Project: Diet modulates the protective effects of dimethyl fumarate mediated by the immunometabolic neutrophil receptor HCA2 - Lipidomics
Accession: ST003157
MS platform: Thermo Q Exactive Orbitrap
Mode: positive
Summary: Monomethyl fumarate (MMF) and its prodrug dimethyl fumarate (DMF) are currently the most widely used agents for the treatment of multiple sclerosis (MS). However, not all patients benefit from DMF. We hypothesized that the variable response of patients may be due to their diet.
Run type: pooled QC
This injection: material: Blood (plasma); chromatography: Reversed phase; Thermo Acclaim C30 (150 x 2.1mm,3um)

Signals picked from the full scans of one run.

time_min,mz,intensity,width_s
9.26,2334.693,7.0e6,21
9.26,2326.707,6.3e6,18
9.26,1970.428,5.6e6,14
9.26,1582.618,5.1e6,11
9.26,1161.350,4.3e6,11
9.26,1933.918,4.2e6,25
9.26,2360.703,3.7e6,11
9.26,1935.897,3.2e6,15
9.26,1968.415,3.2e6,14
9.26,1568.599,3.1e6,25
9.26,1955.406,2.7e6,14
9.32,1550.114,1.3e7,14
9.32,833.588,1.0e7,21
9.32,1185.345,8.0e6,14
9.32,854.572,6.7e6,14
9.32,1577.135,6.6e6,14
9.32,816.590,5.2e6,18
9.32,1970.923,3.9e6,14
9.32,1576.131,3.3e6,14
9.32,1589.639,3.1e6,14
9.32,1946.418,2.9e6,21
9.37,717.591,1.0e7,13
9.37,846.597,5.8e6,10
9.37,804.552,5.1e6,18
9.43,842.626,9.7e6,13
9.49,1560.180,1.3e7,15
9.49,1583.172,9.4e6,11
9.49,1535.171,7.1e6,11
9.49,1549.192,4.9e6,18
9.49,1614.142,4.6e6,25
9.49,1638.139,3.1e6,11
9.49,1573.193,2.3e6,15
9.49,868.640,2.2e6,14
9.55,1536.181,1.3e7,15
9.55,1505.212,1.2e7,15
9.55,575.502,1.0e7,15
9.55,1600.165,7.2e6,21
9.55,1499.174,7.0e6,15
9.55,1645.112,5.6e6,14
9.55,809.525,5.0e6,15
9.55,1605.167,4.2e6,39
9.55,751.600,3.5e6,18
9.55,1662.149,2.4e6,21
9.55,1504.131,2.0e6,25
9.61,1530.144,9.5e6,25
9.61,1555.149,8.2e6,18
9.61,1796.096,3.9e6,14
9.61,1693.120,3.4e6,18
9.61,1633.123,2.6e6,25
9.61,1717.119,2.6e6,18
9.61,2558.688,2.0e6,14
9.61,716.557,1.9e6,32
9.61,869.553,1.7e6,11
9.68,909.545,1.2e7,21
9.68,1574.149,1.1e7,11
9.68,601.519,6.6e6,18
9.68,1721.154,6.3e6,14
9.68,1668.194,4.5e6,14
9.68,1533.111,3.0e6,14
9.68,1719.132,2.4e6,18
9.68,838.611,2.4e6,18
9.74,810.518,3.7e6,22
9.74,931.524,1.6e6,14
9.74,1525.193,1.0e6,23
9.79,856.582,1.3e7,23
9.79,1580.162,1.1e7,21
9.79,1606.177,8.7e6,17
9.79,788.556,4.7e6,20
9.79,774.544,4.6e6,14
9.79,1630.180,3.7e6,20
9.79,1659.139,2.3e6,17
9.79,1683.138,2.1e6,18
9.79,1743.135,1.1e6,17
9.79,1665.158,1.0e6,18
9.79,1573.121,9.9e5,14
9.84,863.563,7.4e6,14
9.84,1648.141,3.9e6,14
9.84,1669.116,1.9e6,29
9.84,1565.120,1.5e6,14
9.84,1691.106,1.1e6,17
9.84,1635.142,1.1e6,23
9.84,1715.108,1.1e6,14
9.84,1705.121,8.0e5,23
9.84,780.591,7.9e5,14
9.91,780.552,1.1e7,27
9.91,829.618,9.6e6,17
9.91,885.546,6.5e6,14
9.91,812.543,3.0e6,14
9.91,804.613,2.5e6,17
9.91,907.529,1.6e6,14
9.91,814.570,1.2e6,32
9.97,723.511,1.3e7,10
9.97,1197.880,9.9e6,10
9.97,570.547,8.4e6,13
9.97,1470.016,5.9e6,10
9.97,1495.027,4.1e6,10
9.97,439.203,4.0e6,10
9.97,844.621,3.1e6,13
9.97,1473.045,3.1e6,10
9.97,804.553,2.7e6,23
9.97,844.583,2.6e6,17
9.97,740.558,1.6e6,23
10.02,750.544,8.8e6,13
10.02,625.519,4.4e6,20
10.02,651.535,3.8e6,16
10.02,682.539,3.0e6,13
10.02,609.524,2.2e6,16
10.02,900.569,2.1e6,34
10.02,848.541,1.0e6,13
10.07,764.558,4.9e6,12
10.07,862.555,3.7e6,12
10.07,1457.012,3.7e6,13
10.07,886.631,2.8e6,16
10.07,768.665,2.3e6,13
10.07,1435.032,2.1e6,13
10.12,1540.173,8.4e6,13
10.12,1566.189,7.1e6,14
10.12,1562.192,5.5e6,13
10.12,820.579,4.1e6,34
10.12,792.551,2.5e6,16
10.12,1210.866,8.9e5,23
10.17,1582.180,1.1e7,14
10.17,874.555,4.5e6,34
10.17,1600.166,4.1e6,17
10.17,1585.178,4.0e6,20
10.17,1574.151,3.9e6,13
10.17,1596.658,2.7e6,17
10.17,1526.151,2.2e6,27
10.17,1203.868,1.8e6,10
10.17,1578.652,1.8e6,21
10.23,1603.659,4.9e6,18
10.23,822.541,3.9e6,14
10.23,785.528,3.8e6,13
10.23,785.664,3.0e6,13
10.23,1534.121,2.7e6,14
10.23,1212.369,2.5e6,18
10.23,1590.651,2.4e6,21
10.23,577.519,2.3e6,13
10.23,1198.365,2.1e6,17
10.23,1658.135,1.8e6,34
10.23,1984.449,1.8e6,21
10.23,1608.662,1.8e6,18
10.23,1995.445,1.5e6,18
10.23,811.525,1.3e6,24
10.23,2013.955,1.2e6,13
10.30,1640.159,1.2e7,15
10.30,1666.173,1.0e7,11
10.30,1606.180,9.6e6,21
10.30,1628.196,7.7e6,15
10.30,2033.454,2.9e6,18
10.30,1615.657,2.7e6,18
10.30,1642.670,2.7e6,15
10.30,1628.662,2.6e6,15
10.30,1626.173,1.7e6,21
10.35,835.686,6.9e6,15
10.35,1224.368,2.8e6,18
10.35,2032.955,2.8e6,18
10.35,1653.168,1.8e6,21
10.35,2007.942,1.7e6,18
10.41,1616.159,1.4e7,22
10.41,1518.142,1.2e7,14
10.41,1590.144,1.1e7,25
10.41,757.622,7.0e6,15
10.41,833.654,4.0e6,15
10.41,1528.165,3.3e6,24
10.41,1187.361,2.3e6,19
10.41,2009.452,2.3e6,15
10.41,1540.129,2.2e6,19
10.41,1610.134,2.0e6,18
10.41,1996.943,1.8e6,21
10.41,1561.132,1.6e6,38
10.41,1971.446,1.5e6,30
10.48,1586.136,9.5e6,19
10.48,843.583,8.2e6,11
10.48,1959.941,6.1e6,15
10.48,2339.731,5.0e6,11
10.48,1568.661,3.9e6,18
10.48,2339.227,3.7e6,15
10.48,2326.728,3.6e6,18
10.48,1555.179,3.3e6,42
10.48,1580.658,3.2e6,29
10.48,1649.154,3.1e6,15
10.48,2376.737,3.0e6,18
10.48,1980.938,8.9e5,30
10.53,822.598,1.4e7,18
10.53,1542.646,1.0e7,14
10.53,658.539,6.5e6,14
10.53,1533.161,4.5e6,18
10.60,1911.944,1.3e7,14
10.60,1922.434,1.2e7,14
10.60,2301.720,1.2e7,14
10.60,2279.738,1.2e7,14
10.60,1531.654,1.1e7,14
10.60,1923.940,7.8e6,14
10.60,1913.452,7.7e6,14
10.60,1151.867,5.9e6,14
10.60,1521.005,4.2e6,17
10.60,761.140,2.1e6,14
10.66,2316.233,1.3e7,14
10.66,1162.357,7.4e6,14
